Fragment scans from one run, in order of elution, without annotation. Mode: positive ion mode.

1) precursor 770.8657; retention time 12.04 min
90.9771 8
123.0398 23
147.0063 6
158.9627 16
159.0428 7
200.9522 13
216.9218 17
218.9165 11
226.9491 100
227.9512 11
237.1077 9
279.1182 6
294.9354 8
295.1511 10
312.1516 6
325.1588 7
353.1596 6
362.9264 38
383.2146 5
427.0324 5
430.9127 13
431.9126 5
432.9428 6
498.9018 5
528.9226 6
560.9362 5
767.3687 7
767.4568 6
767.7306 5
768.7181 5

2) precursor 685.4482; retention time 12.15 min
80.9484 10
123.0397 13
137.0535 18
158.9655 19
164.0790 11
181.0804 25
193.0821 12
195.0993 18
197.0785 19
200.9512 18
206.8972 10
211.0952 10
216.9211 100
218.9179 24
223.0905 14
226.9512 67
249.1059 13
253.1001 10
311.1454 16
325.1261 9
339.1459 14
343.0162 10
352.8961 21
385.1771 10
410.8369 10
439.2320 12
681.4583 10
682.3849 10
683.3561 30
683.5562 12
683.6414 19

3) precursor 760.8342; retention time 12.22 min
90.9774 16
111.1183 5
123.0392 6
125.0173 5
158.9621 23
177.0900 5
181.0840 16
195.0960 4
197.0825 5
200.9527 18
216.9224 33
218.9162 21
226.9504 100
235.0941 6
251.1228 8
265.1053 5
267.1147 8
284.9063 5
290.9553 5
294.9384 5
309.1369 5
323.1438 6
344.8722 6
352.8950 29
354.9003 7
355.1357 4
362.9268 16
379.1719 5
393.1895 5
420.8837 28
422.8774 13
430.9106 7
488.8685 11
556.8777 7
757.3741 6
757.5748 6

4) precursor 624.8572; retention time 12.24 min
80.9459 2
90.9744 3
137.0574 3
158.9629 5
193.0811 2
200.9496 3
209.0780 2
216.9212 7
226.9500 17
293.1381 3
352.8993 3
475.9952 3
540.0059 9
558.0142 3
622.0301 100
623.0318 18

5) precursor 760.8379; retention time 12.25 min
90.9766 12
123.0366 6
132.9875 6
158.9627 12
162.9951 7
181.0808 6
190.9210 7
195.1022 6
197.0747 9
200.9485 9
216.9220 45
218.9163 15
221.1137 5
226.9517 100
237.1115 7
251.0895 8
253.1031 6
267.1216 5
279.1590 5
294.9404 6
352.8980 41
353.0634 5
354.8928 6
362.9236 17
379.1726 5
420.8893 30
422.8789 10
430.9195 20
437.1981 6
488.8595 6
697.6400 8
757.3998 7
757.6191 5

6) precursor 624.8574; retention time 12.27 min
90.9764 5
104.9909 2
158.9647 8
181.0853 3
197.0747 2
216.9207 8
218.9171 7
226.9508 24
237.1093 2
393.9685 4
413.9681 2
415.9683 2
455.9932 4
475.9922 2
477.9877 2
540.0081 10
558.0186 2
621.9612 3
622.0291 100
623.0344 25

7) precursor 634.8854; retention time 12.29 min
90.9772 6
181.0786 5
216.9237 9
226.9506 100
243.0189 5
265.1131 6
269.1364 5
294.9396 14
309.1660 5
323.1465 6
362.9280 35
402.1889 5
430.9043 11
489.3929 5
631.3749 9
633.3172 9

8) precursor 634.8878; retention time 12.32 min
123.0380 5
158.9628 4
209.0762 9
225.0717 4
226.9502 100
291.1649 6
294.9392 13
298.9640 7
305.1362 8
307.1941 5
324.1650 4
325.1597 7
340.1433 5
351.1745 4
362.9240 38
367.1749 7
430.9115 18
569.2891 6
573.4440 4
595.5090 4
631.5148 6
632.4650 4
632.5430 4
633.3123 5
633.3419 7

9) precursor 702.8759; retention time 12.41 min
158.9594 6
200.9486 7
213.0609 5
216.9245 8
226.2670 5
226.9517 100
266.1425 5
279.1190 7
293.1349 7
294.9387 20
309.1606 6
339.1391 12
362.9254 64
363.9314 8
367.0428 5
387.1949 6
393.2093 6
430.9150 64
431.9202 5
498.8951 10
571.2678 8
699.3357 7
699.6229 12
700.3343 7
700.6458 8

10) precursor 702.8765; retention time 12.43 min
90.9760 5
124.0448 3
137.0547 5
158.9647 14
165.0507 3
193.0878 4
195.0968 6
197.0773 4
200.9548 6
207.1016 4
210.0883 3
216.9204 7
223.0892 4
226.9499 100
237.1078 3
251.1249 3
283.1232 4
293.1701 3
294.9416 14
327.1365 4
362.9243 22
430.9113 7
471.2069 4
699.6094 6

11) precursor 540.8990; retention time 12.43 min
83.0594 7
123.0417 21
137.0583 5
139.0358 6
153.0528 6
165.0534 8
179.0668 7
181.0874 6
193.0786 7
197.0787 7
200.9503 100
207.1308 5
208.8906 7
216.9225 10
218.9180 7
221.1243 5
223.0936 10
226.9505 18
237.0709 6
237.1090 18
251.1224 8
253.1379 11
279.1154 5
283.1072 6
293.1399 6
336.9262 26
349.2032 6
353.1886 5
399.1967 5
404.9126 8
413.1856 6
478.2758 5
538.3494 5
539.2809 32

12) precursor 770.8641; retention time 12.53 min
123.0406 11
137.0530 5
158.9606 5
181.0841 4
193.0818 5
195.1034 5
197.0770 4
209.1107 5
216.9195 7
226.9497 100
237.1103 12
251.1220 5
253.1361 5
272.9586 5
293.1734 5
294.9384 10
309.1719 4
310.9982 5
325.1586 5
336.9200 9
362.9246 24
368.1377 4
417.3312 4
420.8938 4
430.9094 15
498.8965 4
713.6350 5
767.7275 6
768.7653 5

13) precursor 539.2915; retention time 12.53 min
64.9778 12
123.0397 18
125.0220 5
132.9853 6
137.0570 10
158.9619 11
163.0723 6
178.0974 6
181.0826 9
194.0485 6
200.9510 100
201.9544 5
209.0782 6
216.9173 11
217.0794 5
219.0936 7
226.9511 12
235.1353 13
236.1314 6
261.1455 6
283.2613 6
333.2037 6
336.9329 5
411.2422 6
413.1836 6
537.2349 10
537.3055 10

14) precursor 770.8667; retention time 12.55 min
123.0436 6
137.0558 14
158.9612 7
159.0374 6
165.0940 5
181.0832 7
193.0813 6
200.9526 7
209.0746 8
211.0924 6
216.9202 13
218.9176 8
226.9510 100
237.1079 7
261.0747 8
275.1201 5
294.9390 9
311.1423 8
345.1329 6
349.1505 6
352.8955 9
362.9262 43
364.9355 6
365.1914 6
367.1764 6
378.9266 6
430.9074 30
481.2376 6
711.6750 5
767.7185 18
768.7389 6

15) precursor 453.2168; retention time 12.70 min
80.9470 47
83.0598 35
90.9761 49
121.0623 52
123.0407 100
137.0565 53
158.9620 19
163.0724 36
164.0816 33
165.0516 20
177.0877 34
179.0670 70
181.0823 52
191.0688 20
193.0830 52
195.0996 37
197.0756 31
205.0810 18
209.0771 66
221.1139 43
223.0903 33
235.1288 21
237.1085 40
251.0863 31
251.1200 25
253.1020 20
267.1199 29
279.1585 21
283.1154 18
293.1356 17
295.1465 17
383.1697 17
451.2278 42
451.2637 48
451.3124 17
453.2134 25

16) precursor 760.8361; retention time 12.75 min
90.9759 8
123.0409 12
158.9643 11
179.0667 8
193.0820 5
195.0971 6
200.9494 8
209.0755 6
211.0928 6
216.9208 47
218.9151 9
223.0897 4
226.9508 100
227.9524 7
235.0888 5
237.1146 9
239.0862 4
253.1012 5
269.1325 6
271.1114 6
294.9300 7
297.0023 5
298.9704 5
352.8956 33
362.9207 13
420.8862 20
422.8821 5
430.9113 11
488.8751 7
498.2307 4
607.2117 5
697.3478 4
757.3897 5
757.5392 5

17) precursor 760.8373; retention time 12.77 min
103.0109 5
137.0554 5
149.0591 5
158.9643 16
164.0796 5
195.1003 7
200.9502 9
216.9207 21
218.9209 11
226.9497 100
227.9567 5
253.0999 8
267.1208 9
284.9103 9
293.1728 5
305.0522 7
336.9218 6
352.8964 33
354.8978 20
357.1680 5
362.9253 21
394.9012 8
398.1828 8
420.8855 20
422.8783 8
430.9148 8
488.8654 5
757.6578 9
758.6675 7

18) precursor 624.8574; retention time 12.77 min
90.9766 7
121.0614 2
123.0387 6
158.9626 9
193.0754 3
197.0768 3
200.9548 5
209.0798 2
216.9208 9
218.9211 3
226.9509 26
227.9507 2
237.1122 4
251.1260 4
267.1139 2
309.9506 2
352.8987 2
393.9712 2
413.9707 3
415.9716 4
455.9851 4
476.0038 3
477.9889 5
540.0059 17
558.0165 3
559.0290 2
622.0302 100
623.0338 16

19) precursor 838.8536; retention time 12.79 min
90.9759 13
132.9855 5
193.0471 5
193.0798 6
195.0624 5
200.9522 10
207.1013 5
216.9194 14
226.9498 100
237.1127 6
279.1568 6
280.1263 6
294.9387 9
297.1352 5
309.1630 6
310.1347 5
326.8998 5
352.9084 8
353.1765 5
362.9258 63
363.9336 5
430.9115 58
437.1921 5
498.9219 5
566.8793 6

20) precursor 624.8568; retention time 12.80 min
80.9460 2
90.9773 4
123.0406 2
158.9631 7
200.9501 3
216.9206 10
218.9187 4
226.9500 15
227.9530 2
311.1465 2
323.1471 2
420.8834 2
455.9946 3
477.9848 6
540.0069 16
541.0065 3
558.0149 6
622.0288 100
623.0331 23

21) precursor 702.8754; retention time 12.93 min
90.9753 4
137.0588 3
158.9633 19
162.9942 4
163.0707 4
183.0679 3
193.1158 3
195.0988 3
200.9494 8
211.0968 3
216.9219 6
218.9186 3
226.9499 100
227.9556 4
234.1192 3
237.1086 4
253.1021 4
277.1368 3
283.1164 3
294.9349 5
311.1513 5
349.1627 3
362.9251 19
363.1357 3
381.1913 3
399.1737 3
411.1695 3
430.9168 10
642.5480 3
699.6262 5

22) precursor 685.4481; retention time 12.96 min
90.9761 16
123.0419 24
158.9627 14
179.0633 13
181.0825 19
197.0768 10
200.9474 12
211.0909 15
216.9219 71
218.9203 19
226.9522 100
227.9530 9
237.1081 12
255.1176 12
263.1283 11
309.1671 10
323.1520 10
325.1279 9
354.8911 9
362.9310 10
380.9660 11
387.1890 11
410.8559 17
412.8548 12
480.2234 11
504.3714 9
627.5283 10
683.5621 12
683.6279 19

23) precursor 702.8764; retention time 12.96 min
90.9753 11
123.0421 6
158.9632 19
179.0689 5
181.0849 5
193.0806 6
200.9518 5
211.0959 5
216.9228 6
218.9167 3
223.0944 6
226.9504 100
227.9576 5
253.1018 4
294.9339 6
327.1393 4
336.9323 4
345.1535 3
362.9277 25
393.2314 3
430.9117 9
431.2774 4
569.0178 3
641.6178 4
699.6199 4
700.6302 5

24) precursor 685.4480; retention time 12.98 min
80.9468 17
90.9766 35
123.0415 21
124.0440 10
132.9875 9
137.0549 9
158.9630 24
159.0378 9
177.0896 8
179.0644 9
181.0829 11
195.0955 11
197.0755 15
200.9482 40
209.0795 17
216.9233 100
218.9174 29
226.9514 84
231.0639 11
243.9447 11
249.1468 8
251.1234 9
253.1020 11
267.1201 10
274.8816 11
282.9727 10
295.1151 11
295.1510 16
326.8963 11
336.9301 9
341.1724 8
351.2217 10
352.8938 26
353.1937 11
376.2148 9
683.6306 15

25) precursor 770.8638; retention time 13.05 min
90.9773 6
123.0447 4
132.9873 4
137.0551 5
158.9632 19
197.0804 5
200.9510 10
216.9188 9
226.9500 100
227.9548 5
233.1158 4
298.9727 5
349.1637 5
362.9229 22
369.1808 4
430.9056 11
767.6581 3

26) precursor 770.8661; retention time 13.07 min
90.9765 6
123.0446 5
158.9647 11
162.9964 5
200.9476 5
226.9498 100
227.9514 7
237.1076 7
294.9392 23
336.9252 11
337.1643 5
362.9254 40
363.9353 5
404.9218 5
409.2242 5
429.8541 5
430.9117 54
768.7210 5

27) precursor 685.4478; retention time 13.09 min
90.9773 33
123.0408 13
137.0569 10
158.9658 21
180.0805 9
193.0814 11
193.1217 10
200.9523 23
208.1002 9
208.8892 10
216.9207 73
218.9176 31
226.9499 100
237.1075 11
280.8995 12
284.9068 11
335.1440 10
336.9223 15
342.8698 13
344.8638 10
359.2935 11
683.3513 10
683.6363 27

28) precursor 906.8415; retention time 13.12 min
123.0421 5
158.9621 11
200.9551 5
226.9505 100
227.9527 6
253.1044 7
336.9244 11
352.8933 6
362.9261 51
404.9189 5
420.8809 9
430.9138 90
431.9174 8
472.8979 13
498.8963 24
566.8842 26
634.8703 12
702.8697 9

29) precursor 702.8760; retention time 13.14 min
90.9758 5
158.9628 19
200.9489 3
226.9503 100
227.9544 3
294.9398 6
362.9241 17
430.9120 7

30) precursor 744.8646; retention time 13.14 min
83.0606 25
128.9532 5
158.9595 5
175.0338 4
177.0868 3
200.9515 100
216.9188 8
226.9518 23
253.1418 4
268.9570 4
270.9755 4
294.9324 4
336.9265 81
362.9261 4
378.9125 5
404.9130 17
405.0655 3
430.9061 3
446.9014 4
472.9052 10
582.7913 3

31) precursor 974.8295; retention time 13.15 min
158.9628 6
200.9511 7
216.9231 6
226.9523 74
227.9509 5
267.1130 5
294.9332 8
309.1308 5
362.9246 54
394.8862 4
430.9139 100
431.9134 11
472.9022 8
498.9010 48
499.9155 6
514.8759 5
556.8866 4
566.8867 53
567.8954 6
572.8428 6
630.8010 6
634.8757 27
635.8787 5
702.8717 19
770.8455 11
828.8682 5
838.8480 5
839.8359 4

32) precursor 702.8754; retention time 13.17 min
90.9754 8
158.9623 13
200.9515 2
226.9506 100
227.9582 3
228.9525 3
294.9384 4
362.9255 20
430.9152 8

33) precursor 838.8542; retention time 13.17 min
90.9749 6
158.9641 16
200.9499 3
226.9501 100
227.9581 6
228.9560 2
294.9352 18
336.9246 3
362.9265 75
363.9281 5
364.9286 2
430.9128 99
431.9193 5
432.9145 4
498.8292 2
498.8985 21
566.8900 15
634.8719 5
702.8716 2

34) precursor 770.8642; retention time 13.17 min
90.9765 4
158.9638 12
200.9537 2
226.9503 100
227.9544 2
294.9373 9
362.9250 40
363.9319 4
430.9132 20
431.9179 4
498.9066 5
566.8877 3

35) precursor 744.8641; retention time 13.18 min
83.0597 5
90.9762 3
123.0421 2
158.9619 13
200.9507 100
202.9552 3
216.9406 4
226.9509 26
267.1227 3
268.9401 6
310.9281 3
313.1613 3
336.9260 71
337.9303 3
362.9268 2
378.9146 8
404.9123 31
405.9164 3
472.9047 19
514.8840 3
540.8811 6
566.8912 2
582.8834 3

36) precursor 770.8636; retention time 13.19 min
90.9755 3
158.9632 12
226.9503 100
227.9561 3
294.9368 10
362.9253 38
363.9312 2
430.9135 23
431.9216 2
498.8991 4
566.8925 3

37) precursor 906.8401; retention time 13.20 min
90.9765 4
158.9634 9
197.0799 3
226.9508 85
227.9559 5
294.9388 22
336.9272 4
362.9264 95
363.9237 3
404.9120 4
420.9006 4
430.9127 100
431.9176 8
472.8978 3
498.8991 50
499.9017 4
540.8850 4
566.8860 20
567.8872 3
634.8751 12
635.8820 3
676.8558 4
702.8559 12
770.8453 4
838.8414 3

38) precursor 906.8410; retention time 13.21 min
90.9747 3
158.9630 10
226.9509 93
227.9550 3
294.9366 9
298.9761 2
310.9236 3
352.9009 3
362.9258 79
363.9348 4
364.9291 2
430.9143 100
431.9160 4
432.9081 4
433.9222 3
472.9230 3
498.9040 51
499.9051 6
563.8669 3
566.8889 28
634.8838 7
702.8604 13
770.8448 4
838.8344 4

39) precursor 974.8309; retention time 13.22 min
90.9774 4
158.9642 5
200.9498 5
226.9500 49
227.9591 3
294.9378 8
336.9171 3
362.9258 44
430.9137 100
431.9173 8
432.9129 3
432.9647 3
498.9037 37
566.8876 46
634.8729 16
635.8782 6
640.8415 3
702.8607 19
708.8348 3
770.8513 5
838.8344 5
974.8188 3

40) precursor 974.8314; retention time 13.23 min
90.9770 4
158.9598 5
226.9499 50
227.9495 5
228.9630 4
255.0571 4
294.9388 7
309.1687 5
336.9226 7
362.9288 49
363.9318 6
430.9138 100
432.9187 5
498.8992 42
499.9157 7
566.8088 4
566.8860 61
568.8254 5
634.8762 22
635.8859 5
702.8610 19
703.8571 5
770.8582 9
838.8434 8
922.8140 4

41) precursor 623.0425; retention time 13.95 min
289.9436 6
331.9539 6
351.9613 7
353.9579 5
393.9707 18
413.9778 9
415.9706 10
455.9870 12
457.9842 6
475.9931 20
477.9888 40
478.9964 5
540.0070 100
541.0131 11
558.0156 33

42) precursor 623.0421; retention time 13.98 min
331.9529 10
351.9586 9
393.9675 21
413.9766 19
415.9694 12
455.9880 15
457.9870 7
475.9952 23
477.9883 41
540.0060 100
541.0084 12
558.0163 36

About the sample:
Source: Homo sapiens
MS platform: maXis
Preparation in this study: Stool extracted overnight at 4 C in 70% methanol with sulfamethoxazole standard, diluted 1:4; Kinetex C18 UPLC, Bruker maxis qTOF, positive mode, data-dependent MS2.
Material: feces
Clinical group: Crohn's disease
Title: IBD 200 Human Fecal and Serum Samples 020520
